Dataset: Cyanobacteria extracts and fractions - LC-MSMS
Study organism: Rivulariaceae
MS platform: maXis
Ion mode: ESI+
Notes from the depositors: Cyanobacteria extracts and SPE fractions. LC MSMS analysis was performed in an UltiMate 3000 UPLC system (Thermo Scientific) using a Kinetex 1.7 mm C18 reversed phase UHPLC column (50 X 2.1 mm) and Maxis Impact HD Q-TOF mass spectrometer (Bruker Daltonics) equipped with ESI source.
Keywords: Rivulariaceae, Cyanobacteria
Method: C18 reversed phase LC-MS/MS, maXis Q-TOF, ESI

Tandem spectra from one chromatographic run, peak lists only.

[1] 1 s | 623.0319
strong (>30%): 477.9849 540.0043 623.0321
medium (5-30%): 289.9326 331.9441 351.9516 393.9637 413.9717 415.9662 455.9821 475.9891 541.0066 558.0151
weak (<5%): 269.9238 290.9135 373.9573 457.9782 478.9847 559.0187

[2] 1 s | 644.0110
strong (>30%): 644.0089
medium (5-30%): 327.2156 602.0244 603.0187 622.0129

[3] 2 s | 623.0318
strong (>30%): 477.9844 540.0037 623.0314
medium (5-30%): 331.9439 351.9495 393.9645 413.9712 415.9668 455.9826 457.9774 475.9890 541.0075 558.0150
weak (<5%): 269.9228 289.9325 290.9132 352.9339 353.9479 373.9561 559.0168

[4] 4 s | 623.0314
strong (>30%): 477.9846 540.0035 623.0322
medium (5-30%): 289.9316 331.9447 351.9523 393.9630 413.9697 415.9666 455.9809 457.9795 475.9885 541.0045 558.0140
weak (<5%): 269.9233 290.9163 291.9265 353.9461 478.9837

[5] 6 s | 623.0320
strong (>30%): 477.9855 540.0040 558.0157 623.0317
medium (5-30%): 289.9313 291.9286 331.9453 351.9515 393.9630 413.9712 415.9658 455.9823 475.9893 541.0092
weak (<5%): 329.9476 349.9548 353.9475 373.9561 395.9615 457.9780

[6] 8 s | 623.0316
strong (>30%): 540.0038 623.0321
medium (5-30%): 331.9442 351.9504 393.9638 413.9703 415.9660 455.9825 475.9902 477.9861 541.0066 558.0146
weak (<5%): 289.9315 457.9792

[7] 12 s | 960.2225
strong (>30%): 339.1843 644.0102
medium (5-30%): 340.1882 341.1964 342.2029 343.2125 357.1964 645.0137
weak (<5%): 90.9467 607.3397

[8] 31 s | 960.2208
strong (>30%): 339.1851 341.1989 644.0098
medium (5-30%): 340.1855 357.1990 622.0299 645.0139 646.0193
weak (<5%): 299.0500 342.2000 933.1268

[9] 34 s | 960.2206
strong (>30%): 339.1844 341.1994 644.0088
medium (5-30%): 335.1721 340.1845 342.2022 343.2111 344.2256 358.2015 622.0284 645.0121 646.0079
weak (<5%): 345.1563 699.3307 805.6741

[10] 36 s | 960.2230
strong (>30%): 339.1830 341.1983 644.0104
medium (5-30%): 340.1848 357.1966 358.2029 645.0144
weak (<5%): 343.2131

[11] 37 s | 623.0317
strong (>30%): 477.9851 540.0044 623.0319
medium (5-30%): 331.9429 351.9511 393.9632 413.9702 415.9657 455.9830 475.9894 541.0069 558.0145
weak (<5%): 289.9306 457.9789

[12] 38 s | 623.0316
strong (>30%): 477.9858 540.0040 623.0318
medium (5-30%): 289.9302 331.9442 351.9500 393.9639 413.9712 415.9672 455.9834 457.9785 475.9890 541.0065 558.0146
weak (<5%): 269.9230 287.9348 290.9151 291.9270 353.9469 373.9574 395.9600

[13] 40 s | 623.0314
strong (>30%): 477.9852 540.0041 623.0322
medium (5-30%): 289.9316 331.9431 351.9521 393.9645 413.9704 415.9664 455.9832 457.9799 475.9897 541.0080 558.0140
weak (<5%): 269.9235 290.9163 329.9482 373.9568 395.9608 478.9832

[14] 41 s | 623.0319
strong (>30%): 477.9846 540.0032 623.0314
medium (5-30%): 289.9304 331.9438 351.9517 393.9629 413.9708 415.9651 455.9825 457.9781 475.9897 541.0057 558.0148
weak (<5%): 269.9226 287.9350 290.9152 333.9389 353.9466 478.9804

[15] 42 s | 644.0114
strong (>30%): 644.0101
medium (5-30%): 325.1606 354.1025 373.9054 602.0265 603.0320

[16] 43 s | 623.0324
strong (>30%): 477.9858 540.0037 623.0316
medium (5-30%): 289.9317 331.9438 351.9510 393.9630 413.9692 415.9665 455.9824 475.9893 541.0063 558.0160
weak (<5%): 269.9223 333.9408 353.9443 457.9810 478.9846

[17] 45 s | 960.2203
strong (>30%): 339.1835 341.1976 644.0112
medium (5-30%): 340.1855 342.2033 357.1929 645.0116
weak (<5%): 337.1632 358.2023

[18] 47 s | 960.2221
strong (>30%): 339.1831 341.1985 644.0132
medium (5-30%): 340.1779 341.1561 342.1952 357.1958 645.0175
weak (<5%): 299.0478 339.2772

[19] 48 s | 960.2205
strong (>30%): 339.1823 644.0121
medium (5-30%): 340.1878 341.2009 357.2006 645.0128
weak (<5%): 158.9420 342.1987 343.2150 622.0311 637.7067 643.7789

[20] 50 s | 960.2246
strong (>30%): 339.1837 644.0118
medium (5-30%): 340.1918 341.1985 342.1994 357.1965 358.1989 622.0371 645.0154
weak (<5%): 343.2283 623.0742

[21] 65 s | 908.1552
strong (>30%): 287.1131
medium (5-30%): 288.1155 644.0129
weak (<5%): 289.1149 290.1209 645.0081

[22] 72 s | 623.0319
strong (>30%): 477.9846 540.0042 623.0325
medium (5-30%): 331.9439 351.9513 393.9633 413.9722 415.9659 455.9824 457.9772 475.9902 541.0067 558.0145
weak (<5%): 269.9227 289.9306 290.9149 333.9402 353.9446

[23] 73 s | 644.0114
strong (>30%): 644.0075
medium (5-30%): 287.1125 582.0174 602.0240 622.0229
weak (<5%): 454.7937 477.3472

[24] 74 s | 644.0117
strong (>30%): 602.0187 644.0117
medium (5-30%): 304.9004 331.9529 518.0009 637.9813
weak (<5%): 603.0280

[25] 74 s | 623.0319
strong (>30%): 540.0040 623.0318
medium (5-30%): 331.9440 351.9511 393.9639 413.9698 415.9659 455.9819 475.9901 477.9865 541.0065 558.0142
weak (<5%): 289.9314 457.9816

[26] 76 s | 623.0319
strong (>30%): 477.9857 540.0031 623.0321
medium (5-30%): 289.9302 331.9438 351.9509 393.9630 413.9703 415.9647 455.9822 457.9782 475.9893 541.0062 558.0142
weak (<5%): 353.9447 478.9867

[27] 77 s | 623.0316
strong (>30%): 477.9843 540.0039 623.0309
medium (5-30%): 331.9437 351.9520 393.9634 413.9698 415.9648 455.9818 457.9794 475.9900 541.0054 558.0148
weak (<5%): 478.9839

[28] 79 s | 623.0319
strong (>30%): 540.0037 623.0319
medium (5-30%): 289.9290 331.9432 351.9494 393.9630 395.9588 413.9700 415.9664 455.9815 457.9797 475.9894 477.9850 541.0058 558.0153
weak (<5%): 269.9258 353.9477 373.9547 478.9799

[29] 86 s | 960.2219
strong (>30%): 339.1857 644.0112
medium (5-30%): 339.2721 340.1912 341.1998 357.1919 622.0192 645.0194
weak (<5%): 343.2163 358.2009

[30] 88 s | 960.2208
strong (>30%): 339.1815 644.0090
medium (5-30%): 340.1886 341.1982 342.2039 357.1959 645.0123
weak (<5%): 147.0473 622.0251
